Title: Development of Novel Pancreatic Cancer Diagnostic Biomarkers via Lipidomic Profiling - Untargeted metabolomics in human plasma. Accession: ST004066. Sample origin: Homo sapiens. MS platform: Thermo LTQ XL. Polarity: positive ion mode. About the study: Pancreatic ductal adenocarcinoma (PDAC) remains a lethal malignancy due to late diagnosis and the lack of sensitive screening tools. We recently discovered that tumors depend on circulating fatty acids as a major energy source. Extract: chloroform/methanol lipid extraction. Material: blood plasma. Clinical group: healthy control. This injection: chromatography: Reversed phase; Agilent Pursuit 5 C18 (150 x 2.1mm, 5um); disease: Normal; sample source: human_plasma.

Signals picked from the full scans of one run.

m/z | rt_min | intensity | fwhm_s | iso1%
760.581 | 7.10 | 9.3e5 | 7 | 43
810.596 | 7.19 | 3.5e5 | 7 | 53
786.596 | 7.32 | 8.8e5 | 11 | 48
788.603 | 7.36 | 9.8e4 | 8 | -
83.046 | 7.48 | 1.9e5 | 25 | -
143.045 | 7.48 | 1.8e5 | 15 | -
281.171 | 7.49 | 3.9e5 | 9 | -
185.092 | 7.49 | 2.8e5 | 23 | -
258.278 | 7.51 | 3.0e6 | 29 | 18
157.083 | 7.52 | 2.1e5 | 25 | -
149.116 | 7.52 | 1.3e5 | 17 | -
812.613 | 7.60 | 2.9e5 | 11 | -
813.616 | 7.62 | 1.5e5 | 7 | -
480.511 | 7.69 | 1.4e6 | 7 | 34
746.603 | 7.69 | 2.4e5 | 6 | -
260.192 | 7.73 | 2.4e5 | 29 | -
391.282 | 7.77 | 1.5e5 | 7 | -
149.116 | 7.78 | 1.7e5 | 13 | -
276.216 | 7.78 | 1.2e5 | 5 | -
796.618 | 7.79 | 2.6e5 | 7 | 56
185.097 | 7.79 | 1.8e5 | 3 | -
199.168 | 7.82 | 1.3e5 | 8 | -
759.633 | 7.89 | 4.6e5 | 8 | 47
185.092 | 7.91 | 7.5e5 | 6 | -
143.045 | 7.91 | 4.8e5 | 6 | -
115.014 | 7.91 | 2.1e5 | 5 | -
100.998 | 7.91 | 1.8e5 | 3 | -
789.616 | 7.99 | 2.0e5 | 6 | -
83.046 | 8.00 | 2.4e5 | 33 | -
788.613 | 8.02 | 3.9e5 | 8 | -
785.649 | 8.07 | 2.4e5 | 19 | 45
811.665 | 8.16 | 5.1e5 | 11 | 53
391.282 | 8.34 | 2.4e5 | 22 | -
612.553 | 8.34 | 1.9e5 | 3 | -
276.215 | 8.34 | 1.6e5 | 12 | -
638.568 | 8.41 | 1.6e5 | 4 | -
773.650 | 8.46 | 3.2e5 | 9 | -
149.116 | 8.47 | 1.7e5 | 10 | -
195.035 | 8.49 | 3.2e5 | 95 | -
135.101 | 8.52 | 3.8e5 | 93 | -
185.092 | 8.55 | 7.5e5 | 16 | -
143.045 | 8.55 | 5.3e5 | 15 | -
260.192 | 8.55 | 2.9e5 | 49 | -
647.456 | 8.56 | 7.5e5 | 8 | 47
115.014 | 8.56 | 2.4e5 | 3 | -
157.083 | 8.62 | 3.7e5 | 47 | -
799.665 | 8.62 | 3.0e5 | 16 | -
508.543 | 8.68 | 2.3e6 | 11 | 36
281.171 | 8.74 | 8.1e5 | 24 | -
369.350 | 8.74 | 3.7e5 | 13 | -
272.293 | 8.77 | 6.4e5 | 37 | -
391.282 | 8.77 | 2.1e5 | 16 | -
466.496 | 8.81 | 2.3e5 | 5 | -
787.665 | 8.94 | 2.9e5 | 14 | 53
814.685 | 8.94 | 1.8e5 | 14 | -
157.065 | 9.03 | 2.1e5 | 9 | -
100.998 | 9.04 | 1.9e5 | 12 | -
115.014 | 9.05 | 2.4e5 | 16 | -
813.682 | 9.25 | 3.6e5 | 28 | 50
463.446 | 9.35 | 1.6e6 | 12 | 26
272.293 | 9.46 | 2.6e5 | 33 | -
276.216 | 9.47 | 1.6e5 | 8 | -
391.282 | 9.49 | 2.6e5 | 17 | -
260.192 | 9.52 | 3.0e5 | 45 | -
259.281 | 9.52 | 2.7e5 | 29 | -
115.014 | 9.58 | 3.1e5 | 17 | -
157.082 | 9.65 | 4.1e5 | 38 | -
100.998 | 9.65 | 2.4e5 | 13 | -
157.061 | 9.66 | 2.5e5 | 7 | -
171.098 | 9.67 | 2.1e5 | 13 | -
801.681 | 9.68 | 3.5e5 | 9 | -
115.014 | 9.96 | 2.8e5 | 8 | -
536.574 | 10.01 | 9.0e5 | 13 | 38
270.314 | 10.02 | 3.5e6 | 22 | -
258.278 | 10.02 | 2.1e6 | 39 | -
271.317 | 10.06 | 7.0e5 | 21 | -
157.082 | 10.10 | 5.2e5 | 37 | -
259.281 | 10.11 | 3.6e5 | 32 | -
287.312 | 10.15 | 2.5e6 | 22 | -
286.309 | 10.21 | 1.3e7 | 22 | -
494.556 | 10.22 | 5.7e5 | 5 | -
494.563 | 10.30 | 6.6e5 | 22 | 35
157.061 | 10.30 | 2.3e5 | 6 | -
815.696 | 10.45 | 4.8e5 | 12 | 44
157.066 | 10.56 | 2.8e5 | 8 | -
135.101 | 10.60 | 2.4e5 | 20 | -
650.641 | 10.70 | 2.5e5 | 6 | -
672.624 | 10.71 | 3.0e5 | 7 | -
195.035 | 10.71 | 2.6e5 | 193 | -
158.963 | 10.87 | 2.7e5 | 27 | -
90.976 | 10.87 | 2.3e5 | 6 | -
100.998 | 10.89 | 2.4e5 | 79 | -
226.950 | 10.90 | 3.0e5 | 33 | -
157.061 | 10.98 | 2.6e5 | 66 | -
259.281 | 11.24 | 3.6e5 | 86 | -
522.558 | 11.97 | 5.5e5 | 12 | -
544.540 | 12.00 | 2.4e5 | 5 | -
158.963 | 12.03 | 2.5e5 | 60 | -
391.282 | 12.17 | 1.9e5 | 9 | -
209.051 | 12.46 | 8.7e5 | 493 | -
100.998 | 12.65 | 2.1e5 | 54 | -
690.615 | 13.29 | 3.2e5 | 34 | -
695.570 | 13.30 | 2.7e5 | 30 | -
195.035 | 13.54 | 2.2e5 | 9 | -
157.061 | 13.73 | 2.6e5 | 26 | -
195.035 | 13.73 | 2.1e5 | 5 | -
100.998 | 13.76 | 2.5e5 | 18 | -
282.174 | 13.83 | 2.2e5 | 3 | -
195.035 | 13.89 | 2.0e5 | 4 | -
369.349 | 13.93 | 5.9e5 | 33 | -
645.555 | 13.96 | 2.8e5 | 17 | -
533.524 | 14.21 | 1.2e6 | 15 | 33
90.976 | 14.26 | 2.9e5 | 13 | -
550.590 | 14.30 | 3.9e5 | 14 | -
260.192 | 14.37 | 2.5e5 | 212 | -
282.174 | 14.37 | 2.1e5 | 16 | -
157.081 | 14.43 | 6.9e5 | 365 | -
353.264 | 14.58 | 2.0e5 | 22 | -
90.976 | 14.78 | 2.5e5 | 36 | -
282.174 | 14.79 | 2.1e5 | 16 | -
309.202 | 14.87 | 1.8e5 | 4 | -
90.976 | 15.03 | 2.1e5 | 8 | -
666.615 | 15.29 | 3.4e5 | 70 | -
369.349 | 15.31 | 9.1e5 | 53 | 29
90.976 | 15.62 | 2.0e5 | 3 | -
671.571 | 15.81 | 3.8e5 | 72 | -
309.202 | 15.89 | 2.3e5 | 7 | -
282.174 | 15.89 | 2.2e5 | 78 | -
353.264 | 15.95 | 2.0e5 | 9 | -
309.202 | 15.97 | 2.0e5 | 4 | -
157.061 | 16.12 | 3.5e5 | 172 | -
309.202 | 16.12 | 2.3e5 | 15 | -
226.950 | 16.13 | 5.7e5 | 68 | -
185.092 | 16.25 | 1.0e6 | 466 | -
143.045 | 16.25 | 7.5e5 | 465 | -
90.976 | 16.25 | 3.4e5 | 67 | -
100.998 | 16.33 | 3.0e5 | 180 | -
115.014 | 16.34 | 4.0e5 | 431 | -
309.202 | 16.50 | 1.9e5 | 8 | -
522.595 | 16.51 | 3.0e5 | 39 | -
309.202 | 16.85 | 1.9e5 | 3 | -
561.555 | 17.01 | 2.0e5 | 10 | -
438.501 | 17.08 | 3.1e5 | 39 | -
195.035 | 17.34 | 5.9e5 | 20 | -
281.171 | 17.56 | 1.8e6 | 432 | -
157.082 | 17.56 | 1.1e6 | 31 | -
294.937 | 17.57 | 9.0e5 | 15 | -
362.924 | 17.57 | 7.4e5 | 16 | -
226.950 | 17.58 | 4.2e6 | 16 | -
158.963 | 17.58 | 3.3e6 | 16 | -
83.046 | 17.59 | 3.6e6 | 17 | -
90.976 | 17.59 | 2.9e6 | 15 | -
171.098 | 17.59 | 4.4e5 | 121 | -
220.933 | 17.70 | 5.1e5 | 4 | -
152.946 | 17.74 | 5.3e5 | 4 | -
205.073 | 17.81 | 1.9e7 | 7 | 7
145.016 | 17.81 | 1.5e7 | 7 | -
189.096 | 17.81 | 1.1e7 | 6 | 11
191.022 | 17.81 | 3.2e6 | 5 | -
129.039 | 17.81 | 2.2e6 | 6 | -
161.065 | 17.81 | 1.8e6 | 6 | -
177.042 | 17.81 | 1.6e6 | 4 | -
274.974 | 17.81 | 1.5e6 | 7 | -
163.027 | 17.81 | 8.9e5 | 3 | -
152.946 | 17.89 | 4.0e5 | 12 | -
221.046 | 17.90 | 4.1e5 | 5 | -
185.116 | 18.39 | 3.3e5 | 13 | -
121.121 | 18.43 | 3.9e7 | 50 | -
121.121 | 18.47 | 3.5e7 | 3 | -
185.116 | 18.47 | 3.3e5 | 2 | -
185.116 | 18.59 | 3.0e5 | 10 | -
191.022 | 18.70 | 3.0e5 | 2 | -
195.035 | 18.78 | 3.8e5 | 45 | -
177.006 | 18.81 | 3.1e5 | 4 | -
121.121 | 18.96 | 3.5e7 | 14 | -
185.116 | 19.03 | 3.6e5 | 35 | -
191.022 | 19.16 | 3.3e5 | 11 | -
121.121 | 19.27 | 3.9e7 | 15 | -
177.006 | 19.41 | 3.3e5 | 8 | -
121.121 | 19.54 | 3.7e7 | 16 | -
177.006 | 19.61 | 3.3e5 | 12 | -
152.946 | 19.61 | 3.0e5 | 4 | -
